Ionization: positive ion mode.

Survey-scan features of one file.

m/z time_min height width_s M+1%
898.761 0.72 5.2e1 2 -
402.898 0.72 5.0e1 3 -
680.808 0.72 4.4e1 2 -
787.794 0.72 4.3e1 3 -
515.868 0.72 4.1e1 3 -
102.973 0.72 3.9e1 4 -
684.801 0.72 3.9e1 3 -
902.768 0.72 3.9e1 3 -
678.808 0.72 3.9e1 3 -
800.767 0.72 3.5e1 4 -
681.805 0.72 3.3e1 2 -
216.952 0.73 1.5e2 4 -
268.949 0.73 1.5e2 3 -
458.850 0.73 1.3e2 3 -
270.947 0.73 8.9e1 3 -
673.824 0.73 8.4e1 3 -
386.913 0.73 8.2e1 2 -
296.943 0.73 6.9e1 3 -
344.872 0.73 6.8e1 4 -
222.910 0.73 6.7e1 3 -
105.007 0.73 6.5e1 4 -
626.851 0.73 6.4e1 4 -
238.886 0.73 6.4e1 3 -
560.845 0.73 6.3e1 3 -
129.029 0.73 6.0e1 3 -
330.901 0.73 5.6e1 3 -
784.792 0.73 4.9e1 3 -
130.022 0.73 4.8e1 3 -
702.775 0.73 4.8e1 3 -
452.880 0.73 4.5e1 3 -
530.857 0.73 4.4e1 3 -
484.860 0.73 4.1e1 2 -
612.880 0.73 3.7e1 3 -
240.883 0.73 3.7e1 4 -
298.941 0.73 3.6e1 2 -
400.902 0.74 1.5e2 4 -
399.904 0.74 1.1e2 4 -
269.949 0.74 8.9e1 4 -
525.890 0.74 6.3e1 4 -
130.971 0.74 5.4e1 5 -
255.942 0.74 5.2e1 4 -
900.781 0.74 4.8e1 4 -
297.940 0.74 3.3e1 4 -
526.749 0.79 1.6e2 3 -
1011.458 0.79 8.2e1 3 -
784.577 0.79 1.5e2 3 -
442.789 0.79 1.2e2 2 -
876.496 0.80 1.3e2 2 -
275.852 0.84 7.6e1 3 -
184.075 0.84 7.4e1 2 -
174.895 0.85 1.0e2 5 -
104.359 0.85 1.1e2 2 -
104.403 0.85 6.4e1 3 -
159.078 0.86 9.4e1 3 -
214.061 0.86 8.6e1 3 -
102.056 0.86 7.0e1 4 -
219.026 0.87 8.5e1 4 -
605.004 0.88 5.2e1 3 -
455.112 0.90 1.0e2 3 -
191.105 0.91 9.9e1 2 -
405.004 0.91 4.4e1 10 -
117.074 0.92 1.0e2 3 -
203.152 0.92 7.7e1 2 -
861.107 0.92 4.0e1 4 -
516.998 0.93 1.5e2 5 -
837.105 0.93 1.5e2 2 -
448.159 0.93 1.4e2 4 -
245.097 0.93 1.4e2 3 -
739.140 0.93 1.3e2 3 -
145.051 0.93 1.3e2 4 -
360.141 0.93 1.1e2 4 -
384.082 0.93 8.8e1 4 -
343.124 0.93 8.1e1 2 -
476.156 0.93 6.8e1 3 -
541.124 0.93 5.6e1 3 -
106.050 0.93 5.0e1 3 -
162.078 0.93 4.8e1 2 -
1179.218 0.93 4.4e1 2 -
115.039 0.93 3.7e1 7 -
261.036 0.94 1.5e2 3 -
360.147 0.94 1.3e2 3 -
124.039 0.94 1.3e2 3 -
279.049 0.94 1.1e2 3 -
249.040 0.94 8.3e1 4 -
163.061 0.94 8.2e1 3 -
282.052 0.94 7.8e1 3 -
738.136 0.94 7.5e1 3 -
129.021 0.94 5.8e1 3 -
133.060 0.94 5.5e1 5 -
953.206 0.94 5.1e1 2 -
573.074 0.94 4.8e1 3 -
683.120 0.94 4.5e1 4 -
483.106 0.94 4.4e1 3 -
132.103 0.94 3.6e1 2 -
106.052 0.94 3.3e1 6 -
175.119 0.95 1.3e2 11 -
397.040 0.95 6.1e1 5 -
702.058 0.95 3.9e1 4 -
157.018 0.95 3.3e1 6 -
174.079 0.96 5.0e1 4 -
